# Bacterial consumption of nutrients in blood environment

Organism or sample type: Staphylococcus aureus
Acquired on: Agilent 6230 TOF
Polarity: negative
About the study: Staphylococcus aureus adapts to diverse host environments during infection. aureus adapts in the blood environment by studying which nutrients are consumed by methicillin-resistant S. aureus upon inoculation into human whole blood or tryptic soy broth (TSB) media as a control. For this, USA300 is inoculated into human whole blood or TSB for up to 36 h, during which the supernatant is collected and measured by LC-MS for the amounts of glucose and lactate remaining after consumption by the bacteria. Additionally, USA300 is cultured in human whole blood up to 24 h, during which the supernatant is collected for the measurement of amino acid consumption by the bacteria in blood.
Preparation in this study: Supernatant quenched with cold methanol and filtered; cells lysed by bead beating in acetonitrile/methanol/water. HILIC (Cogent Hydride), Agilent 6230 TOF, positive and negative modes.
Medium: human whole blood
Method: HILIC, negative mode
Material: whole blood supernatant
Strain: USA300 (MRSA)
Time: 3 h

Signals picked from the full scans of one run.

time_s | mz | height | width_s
1352 | 398.907 | 7.5e3 | 11
1353 | 206.958 | 7.9e3 | 80
1353 | 486.868 | 7.7e3 | 48
1353 | 446.877 | 6.8e3 | 25
1353 | 544.842 | 6.4e3 | 13
1354 | 195.939 | 8.2e3 | 19
1354 | 352.912 | 6.9e3 | 12
1354 | 462.848 | 6.8e3 | 34
1354 | 476.849 | 6.6e3 | 9
1355 | 196.950 | 1.0e4 | 27
1355 | 466.878 | 7.5e3 | 5
1356 | 211.959 | 1.1e4 | 28
1356 | 550.860 | 8.6e3 | 89
1357 | 317.940 | 6.4e3 | 136
1358 | 294.946 | 7.5e3 | 23
1358 | 436.879 | 7.1e3 | 44
1359 | 362.881 | 1.5e4 | 39
1359 | 175.964 | 8.6e3 | 65
1359 | 360.884 | 6.9e3 | 45
1360 | 209.969 | 1.7e4 | 6
1360 | 482.864 | 7.0e3 | 34
1360 | 489.887 | 6.9e3 | 24
1361 | 354.925 | 8.8e3 | 21
1361 | 590.804 | 6.5e3 | 37
1361 | 448.860 | 6.2e3 | 45
1362 | 342.993 | 7.6e3 | 57
1362 | 530.826 | 7.2e3 | 48
1362 | 582.845 | 6.4e3 | 19
1362 | 456.862 | 6.3e3 | 8
1363 | 362.933 | 8.8e3 | 35
1364 | 352.917 | 9.1e3 | 21
1365 | 506.868 | 8.4e3 | 98
1365 | 508.860 | 7.1e3 | 26
1367 | 196.948 | 1.1e4 | 10
1367 | 137.004 | 6.8e3 | 11
1367 | 530.834 | 6.4e3 | 9
1368 | 466.874 | 7.4e3 | 36
1368 | 424.887 | 6.1e3 | 11
1370 | 544.837 | 6.5e3 | 19
1370 | 456.868 | 6.2e3 | 12
1371 | 90.134 | 1.6e4 | 25
1371 | 212.958 | 1.4e4 | 30
1371 | 281.940 | 9.4e3 | 109
1371 | 528.844 | 7.0e3 | 67
1371 | 236.949 | 6.8e3 | 27
1371 | 524.826 | 6.7e3 | 10
1372 | 1021.613 | 1.2e4 | 15
1372 | 290.938 | 1.1e4 | 23
1372 | 444.888 | 8.0e3 | 30
1373 | 360.885 | 7.0e3 | 6
1373 | 500.853 | 7.0e3 | 49
1374 | 211.961 | 9.3e3 | 11
1374 | 398.903 | 8.3e3 | 109
1374 | 484.871 | 6.6e3 | 23
1375 | 262.931 | 8.9e3 | 25
1375 | 276.925 | 8.6e3 | 16
1375 | 252.935 | 7.0e3 | 29
1376 | 312.908 | 7.4e3 | 34
1376 | 464.847 | 6.7e3 | 127
1378 | 456.864 | 7.3e3 | 7
1379 | 362.887 | 1.5e4 | 10
1379 | 212.961 | 1.4e4 | 10
1380 | 1023.579 | 6.7e3 | 15
1380 | 484.876 | 6.3e3 | 12
1380 | 476.855 | 6.1e3 | 12
1381 | 240.932 | 1.2e4 | 144
1381 | 354.920 | 9.7e3 | 8
1381 | 440.880 | 9.4e3 | 50
1381 | 444.892 | 8.3e3 | 15
1382 | 360.885 | 6.6e3 | 23
1383 | 1021.635 | 1.2e4 | 6
1383 | 582.848 | 7.1e3 | 21
1383 | 564.821 | 6.6e3 | 61
1384 | 656.875 | 8.2e3 | 9
1384 | 470.869 | 7.3e3 | 51
1385 | 240.934 | 9.5e3 | 10
1385 | 352.913 | 8.0e3 | 22
1385 | 454.856 | 6.7e3 | 31
1386 | 196.950 | 9.6e3 | 15
1386 | 258.925 | 7.2e3 | 11
1388 | 438.881 | 1.1e4 | 128
1388 | 196.947 | 1.0e4 | 7
1389 | 436.876 | 7.7e3 | 49
1389 | 544.837 | 6.5e3 | 20
1389 | 206.961 | 6.5e3 | 17
1389 | 470.863 | 6.3e3 | 26
1390 | 211.961 | 1.1e4 | 19
1390 | 374.903 | 6.5e3 | 10
1391 | 489.886 | 6.6e3 | 41
1391 | 500.851 | 6.3e3 | 17
1392 | 362.931 | 8.8e3 | 18
1392 | 438.879 | 8.7e3 | 9
1392 | 318.927 | 6.6e3 | 16
1393 | 234.917 | 1.0e4 | 174
1393 | 190.931 | 6.4e3 | 14
1394 | 209.960 | 2.0e4 | 6
1394 | 1038.005 | 1.0e4 | 31
1394 | 196.951 | 9.6e3 | 9
1394 | 294.893 | 8.0e3 | 11
1394 | 258.921 | 7.5e3 | 36
1394 | 456.869 | 6.1e3 | 26
1395 | 290.934 | 1.1e4 | 42
1395 | 284.943 | 7.0e3 | 11
1395 | 252.938 | 6.5e3 | 10
1396 | 111.860 | 1.3e4 | 16
1396 | 289.939 | 8.5e3 | 12
1396 | 338.906 | 6.1e3 | 11
1398 | 482.864 | 6.9e3 | 16
1399 | 362.881 | 1.6e4 | 22
1400 | 498.839 | 6.5e3 | 10
1401 | 446.881 | 7.0e3 | 47
1402 | 236.950 | 7.8e3 | 18
1402 | 550.856 | 7.5e3 | 7
1403 | 90.132 | 1.5e4 | 11
1403 | 196.946 | 1.0e4 | 4
1403 | 582.836 | 6.4e3 | 47
1404 | 466.872 | 7.4e3 | 16
1405 | 281.942 | 8.1e3 | 11
1407 | 289.942 | 1.1e4 | 79
1407 | 351.929 | 7.9e3 | 59
1407 | 566.853 | 7.6e3 | 10
1407 | 284.946 | 6.5e3 | 9
1408 | 424.884 | 6.6e3 | 8
1410 | 308.921 | 7.5e3 | 6
1410 | 443.901 | 7.3e3 | 21
1411 | 444.890 | 8.0e3 | 30
1411 | 484.871 | 7.0e3 | 35
1412 | 209.953 | 1.8e4 | 10
1412 | 276.923 | 7.1e3 | 38
1413 | 294.949 | 7.4e3 | 9
1415 | 362.880 | 1.4e4 | 11
1415 | 196.946 | 9.8e3 | 8
1415 | 452.858 | 7.7e3 | 99
1415 | 116.950 | 7.2e3 | 7
1416 | 90.131 | 1.6e4 | 5
1416 | 424.890 | 6.4e3 | 25
1417 | 318.930 | 6.4e3 | 11
1418 | 196.953 | 1.0e4 | 8
1418 | 454.852 | 6.2e3 | 15
1419 | 354.922 | 8.5e3 | 16
1419 | 466.878 | 7.1e3 | 11
1420 | 360.887 | 6.3e3 | 14
1422 | 544.836 | 7.5e3 | 25
1423 | 440.877 | 8.9e3 | 23
1424 | 440.881 | 8.8e3 | 12
1425 | 338.900 | 7.0e3 | 19
1426 | 506.864 | 7.6e3 | 14
1427 | 1038.000 | 7.5e3 | 6
1429 | 444.892 | 9.6e3 | 10
1429 | 252.934 | 6.9e3 | 26
1432 | 209.955 | 1.8e4 | 9
1432 | 396.907 | 6.1e3 | 25
